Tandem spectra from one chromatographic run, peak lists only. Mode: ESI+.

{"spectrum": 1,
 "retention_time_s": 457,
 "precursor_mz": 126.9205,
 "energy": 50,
 "mz": [40.961,70.705,124.772,117.628,52.434,45.748,40.959],
 "rel": [1000,229,226,219,196,193,189]}

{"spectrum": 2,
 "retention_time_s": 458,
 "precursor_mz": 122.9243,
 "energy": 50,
 "mz": [122.924,76.094,76.028,87.866],
 "rel": [1000,181,144,139]}

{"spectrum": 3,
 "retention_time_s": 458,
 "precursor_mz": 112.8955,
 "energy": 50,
 "mz": [112.896,70.065,96.081,94.900,84.930],
 "rel": [1000,988,756,289,257]}

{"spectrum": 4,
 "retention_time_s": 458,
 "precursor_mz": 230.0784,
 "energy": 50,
 "mz": [87.061,62.000,177.118,75.096],
 "rel": [1000,767,756,742]}

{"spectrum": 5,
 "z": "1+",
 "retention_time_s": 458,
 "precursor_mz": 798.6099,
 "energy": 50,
 "mz": [122.924,124.923,206.886,208.884,292.847,110.132,100.881,552.030],
 "rel": [1000,385,375,307,292,187,180,169]}

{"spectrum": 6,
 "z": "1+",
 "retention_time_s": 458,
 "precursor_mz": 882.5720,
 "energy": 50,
 "mz": [122.925,124.923,208.884,206.887,292.845,290.845,567.515,208.767,488.006,621.464,138.897],
 "rel": [1000,712,537,465,458,339,228,226,222,209,200]}

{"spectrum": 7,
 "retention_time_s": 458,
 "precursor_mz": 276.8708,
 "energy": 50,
 "mz": [118.961,113.657,54.448,216.338,65.676],
 "rel": [1000,949,936,901,876]}

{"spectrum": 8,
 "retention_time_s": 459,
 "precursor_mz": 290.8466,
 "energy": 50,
 "mz": [122.924],
 "rel": [1000]}

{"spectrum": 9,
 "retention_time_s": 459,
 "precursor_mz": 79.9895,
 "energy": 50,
 "mz": [45.224,72.242],
 "rel": [1000,871]}

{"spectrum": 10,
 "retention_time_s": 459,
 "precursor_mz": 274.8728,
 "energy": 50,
 "mz": [122.925,61.307,182.032,122.183,115.557,209.150],
 "rel": [1000,263,246,245,225,222]}

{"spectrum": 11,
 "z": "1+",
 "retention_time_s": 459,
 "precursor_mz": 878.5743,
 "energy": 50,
 "mz": [122.924,206.885,290.847,746.152,97.035,139.025],
 "rel": [1000,602,396,38,34,30]}

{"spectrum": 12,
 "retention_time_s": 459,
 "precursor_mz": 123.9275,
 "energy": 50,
 "mz": [46.237,40.217,75.669,77.655,106.370,110.637,48.983],
 "rel": [1000,898,876,848,779,769,764]}

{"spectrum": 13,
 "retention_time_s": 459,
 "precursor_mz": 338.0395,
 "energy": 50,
 "mz": [51.454,52.571,230.098,189.316,163.236,162.387,85.600,113.957,55.377],
 "rel": [1000,863,772,764,736,723,720,706,678]}

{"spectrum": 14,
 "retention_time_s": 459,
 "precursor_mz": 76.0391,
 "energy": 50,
 "mz": [76.040,68.564],
 "rel": [1000,782]}

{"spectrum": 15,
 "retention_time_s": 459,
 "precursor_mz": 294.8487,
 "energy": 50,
 "mz": [124.922,122.925,126.920,188.066],
 "rel": [1000,347,175,97]}

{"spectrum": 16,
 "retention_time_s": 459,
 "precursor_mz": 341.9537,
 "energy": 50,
 "mz": [60.827,53.068,227.795,193.321,57.797],
 "rel": [1000,929,856,849,830]}

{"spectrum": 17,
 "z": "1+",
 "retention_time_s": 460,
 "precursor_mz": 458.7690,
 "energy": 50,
 "mz": [122.924,206.886,206.861],
 "rel": [1000,242,13]}

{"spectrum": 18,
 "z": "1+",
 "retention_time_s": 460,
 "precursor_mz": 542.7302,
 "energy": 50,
 "mz": [122.924,206.886,290.847],
 "rel": [1000,390,22]}

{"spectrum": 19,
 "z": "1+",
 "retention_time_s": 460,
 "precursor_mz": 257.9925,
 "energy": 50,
 "mz": [166.501,163.175,58.027,217.519],
 "rel": [1000,902,895,893]}

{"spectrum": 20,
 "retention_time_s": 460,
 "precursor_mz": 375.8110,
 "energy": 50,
 "mz": [58.110,74.092,62.808,121.639,75.011],
 "rel": [1000,984,968,963,929]}

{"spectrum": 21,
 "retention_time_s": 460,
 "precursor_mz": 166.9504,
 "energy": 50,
 "mz": [117.112,125.108,143.096],
 "rel": [1000,996,952]}

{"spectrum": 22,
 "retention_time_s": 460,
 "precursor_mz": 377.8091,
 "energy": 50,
 "mz": [355.162,344.094,64.969,200.944,71.044],
 "rel": [1000,903,806,797,735]}

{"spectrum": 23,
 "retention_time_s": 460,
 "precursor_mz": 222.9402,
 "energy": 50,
 "mz": [102.014,81.348,77.862,184.890],
 "rel": [1000,952,949,860]}

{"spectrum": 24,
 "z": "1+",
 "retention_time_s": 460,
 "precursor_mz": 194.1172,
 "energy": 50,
 "mz": [135.044,194.118,147.958,58.065,178.924],
 "rel": [1000,467,358,347,317]}

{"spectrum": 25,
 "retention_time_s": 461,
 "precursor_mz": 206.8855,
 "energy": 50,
 "mz": [122.924,181.789,159.102,62.334,75.283],
 "rel": [1000,18,17,16,14]}

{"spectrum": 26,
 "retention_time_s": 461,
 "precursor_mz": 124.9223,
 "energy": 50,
 "mz": [40.961,124.923,96.007,96.927],
 "rel": [1000,22,11,10]}

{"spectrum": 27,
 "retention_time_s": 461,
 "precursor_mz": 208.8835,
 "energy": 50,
 "mz": [124.922,122.924,97.402,48.493],
 "rel": [1000,451,50,50]}

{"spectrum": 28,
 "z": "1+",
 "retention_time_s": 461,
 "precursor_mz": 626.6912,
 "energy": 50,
 "mz": [122.924,206.886,290.846,206.909,477.346,206.924],
 "rel": [1000,541,86,29,20,20]}

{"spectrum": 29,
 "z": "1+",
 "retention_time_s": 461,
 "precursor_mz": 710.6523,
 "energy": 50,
 "mz": [122.924,206.886,290.847,127.610,120.673],
 "rel": [1000,489,129,20,18]}

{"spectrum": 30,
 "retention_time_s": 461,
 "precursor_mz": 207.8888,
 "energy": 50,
 "mz": [123.928,122.924,82.971,131.670,97.482,94.443,93.772,109.579,117.595,52.296],
 "rel": [1000,943,535,490,403,398,397,391,376,348]}

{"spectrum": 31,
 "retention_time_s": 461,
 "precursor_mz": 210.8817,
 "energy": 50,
 "mz": [124.923,62.393,67.139,51.927,60.462,66.669],
 "rel": [1000,606,577,535,526,513]}

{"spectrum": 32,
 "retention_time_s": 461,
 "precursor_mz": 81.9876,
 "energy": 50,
 "mz": [40.961,53.034,56.169,58.017],
 "rel": [1000,88,83,83]}

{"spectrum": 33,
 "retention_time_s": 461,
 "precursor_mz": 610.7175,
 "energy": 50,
 "mz": [122.925,537.450,86.221,301.550,268.609,107.322,426.575,70.180,90.308],
 "rel": [1000,631,614,597,594,577,525,514,479]}

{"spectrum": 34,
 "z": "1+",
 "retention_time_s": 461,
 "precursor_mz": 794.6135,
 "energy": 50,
 "mz": [122.924,206.886,290.847,218.137,631.262,567.402,412.903,548.545,567.574],
 "rel": [1000,624,327,20,19,18,17,17,16]}

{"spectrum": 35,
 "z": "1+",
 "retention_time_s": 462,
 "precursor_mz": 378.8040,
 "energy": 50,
 "mz": [122.925,135.251,53.676,77.510,117.307,207.028],
 "rel": [1000,868,833,797,761,756]}

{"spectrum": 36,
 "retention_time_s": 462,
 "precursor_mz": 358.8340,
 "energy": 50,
 "mz": [122.925,348.734,82.089,112.104],
 "rel": [1000,574,551,455]}

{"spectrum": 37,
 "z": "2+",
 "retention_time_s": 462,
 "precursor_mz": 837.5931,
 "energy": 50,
 "mz": [206.886,290.847,457.905,897.962,242.271,215.036,258.442],
 "rel": [1000,793,632,502,489,475,464]}

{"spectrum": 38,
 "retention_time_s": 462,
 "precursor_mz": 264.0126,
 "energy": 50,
 "mz": [71.624,169.160,59.041,51.669,154.682,125.313],
 "rel": [1000,857,856,821,815,796]}

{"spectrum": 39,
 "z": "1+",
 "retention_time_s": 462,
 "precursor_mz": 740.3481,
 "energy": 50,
 "mz": [740.349,82.263,205.688,388.234,86.247],
 "rel": [1000,80,72,63,52]}

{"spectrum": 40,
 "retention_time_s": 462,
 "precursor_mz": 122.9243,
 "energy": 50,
 "mz": [122.924,99.930,118.840],
 "rel": [1000,169,164]}

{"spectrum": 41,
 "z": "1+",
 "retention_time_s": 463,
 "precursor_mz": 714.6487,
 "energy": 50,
 "mz": [122.924,124.923,208.884,206.887,392.792,211.259,709.111,257.948,152.020,576.311],
 "rel": [1000,468,318,285,111,106,101,98,98,94]}

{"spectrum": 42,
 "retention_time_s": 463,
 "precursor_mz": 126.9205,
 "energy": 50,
 "mz": [40.961,73.269,43.606,40.123,53.794],
 "rel": [1000,107,89,87,86]}

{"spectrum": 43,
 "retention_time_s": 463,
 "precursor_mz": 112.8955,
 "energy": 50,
 "mz": [70.065,112.896,96.081,54.008],
 "rel": [1000,923,714,334]}

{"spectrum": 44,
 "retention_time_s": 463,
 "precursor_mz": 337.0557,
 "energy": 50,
 "mz": [87.535,50.943,50.428],
 "rel": [1000,993,973]}

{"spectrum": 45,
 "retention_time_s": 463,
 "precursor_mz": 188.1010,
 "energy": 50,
 "mz": [54.794,45.130],
 "rel": [1000,870]}

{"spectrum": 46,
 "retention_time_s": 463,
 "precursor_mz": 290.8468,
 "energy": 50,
 "mz": [122.924,206.885,69.897],
 "rel": [1000,13,10]}

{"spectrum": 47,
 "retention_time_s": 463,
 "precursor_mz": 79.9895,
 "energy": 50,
 "mz": [73.117,60.200,56.938],
 "rel": [1000,903,779]}

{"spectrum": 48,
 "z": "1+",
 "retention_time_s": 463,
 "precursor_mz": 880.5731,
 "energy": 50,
 "mz": [122.924,206.885,290.846,124.922,208.884,292.846,308.225],
 "rel": [1000,425,296,214,201,150,28]}

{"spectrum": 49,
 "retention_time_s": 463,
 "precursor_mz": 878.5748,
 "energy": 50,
 "mz": [122.924,206.886,290.847,132.167],
 "rel": [1000,542,356,21]}

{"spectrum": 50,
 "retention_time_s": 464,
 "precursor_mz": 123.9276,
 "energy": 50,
 "mz": [40.961,106.980,110.142],
 "rel": [1000,903,887]}

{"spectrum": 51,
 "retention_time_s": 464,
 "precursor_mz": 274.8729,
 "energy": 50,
 "mz": [122.925,94.831,228.437,116.768,64.489,152.712,86.124,241.485,256.492],
 "rel": [1000,348,343,328,326,321,300,296,294]}

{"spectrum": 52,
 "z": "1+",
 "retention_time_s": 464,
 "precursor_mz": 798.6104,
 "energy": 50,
 "mz": [122.924,124.923,206.886,208.884,292.846,741.649,261.212,378.691,488.680,92.043,176.106],
 "rel": [1000,463,420,359,304,138,128,126,122,109,102]}

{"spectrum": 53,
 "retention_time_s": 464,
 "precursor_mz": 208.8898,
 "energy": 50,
 "mz": [124.922,122.924,74.656,49.110],
 "rel": [1000,495,49,44]}

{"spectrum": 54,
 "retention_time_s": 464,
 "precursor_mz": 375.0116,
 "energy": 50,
 "mz": [122.924,206.886,112.519,99.964,57.268,74.625,59.129],
 "rel": [1000,105,28,27,26,26,25]}

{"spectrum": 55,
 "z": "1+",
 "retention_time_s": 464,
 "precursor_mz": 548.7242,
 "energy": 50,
 "mz": [124.923,207.690,270.729,209.627,61.099,201.341],
 "rel": [1000,459,386,372,368,332]}

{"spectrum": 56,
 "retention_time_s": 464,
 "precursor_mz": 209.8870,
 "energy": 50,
 "mz": [173.107,158.926,206.189,99.859,81.099,145.025,131.105,113.853,83.910,108.107,197.884,52.941,47.953,112.026,53.896,77.969,108.943,175.022,108.099,72.080,180.857,76.048],
 "rel": [1000,990,958,882,827,823,819,811,807,801,801,792,787,782,752,752,751,731,726,726,724,719]}

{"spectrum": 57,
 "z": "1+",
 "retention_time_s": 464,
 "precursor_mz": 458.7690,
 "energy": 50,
 "mz": [122.924,206.886],
 "rel": [1000,218]}

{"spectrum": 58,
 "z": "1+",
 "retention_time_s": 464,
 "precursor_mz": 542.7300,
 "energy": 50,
 "mz": [122.924,206.886,290.847],
 "rel": [1000,428,22]}

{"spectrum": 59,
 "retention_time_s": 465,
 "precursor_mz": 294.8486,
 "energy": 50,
 "mz": [124.922,122.925,126.921,247.359,77.482],
 "rel": [1000,341,206,86,81]}

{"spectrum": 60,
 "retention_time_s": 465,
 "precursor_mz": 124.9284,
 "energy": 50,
 "mz": [40.961,49.048],
 "rel": [1000,10]}

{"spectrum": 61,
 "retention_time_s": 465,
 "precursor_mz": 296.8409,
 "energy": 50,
 "mz": [62.193,53.562,118.904],
 "rel": [1000,866,828]}

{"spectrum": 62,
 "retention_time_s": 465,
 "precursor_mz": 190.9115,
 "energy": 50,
 "mz": [94.225,88.463,171.294,97.473,170.255],
 "rel": [1000,831,739,731,690]}

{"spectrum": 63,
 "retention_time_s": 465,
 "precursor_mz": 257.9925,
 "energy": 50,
 "mz": [242.327,154.563,153.526,121.687,115.523,178.420,169.485],
 "rel": [1000,975,974,960,912,900,837]}

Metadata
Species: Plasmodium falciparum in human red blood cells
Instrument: Thermo Orbitrap Exploris 240
Time: 8 h
Treatment: vehicle (DMSO)
Health: infected
Strain: PfD7-GFP
Material: red blood cells
Sample: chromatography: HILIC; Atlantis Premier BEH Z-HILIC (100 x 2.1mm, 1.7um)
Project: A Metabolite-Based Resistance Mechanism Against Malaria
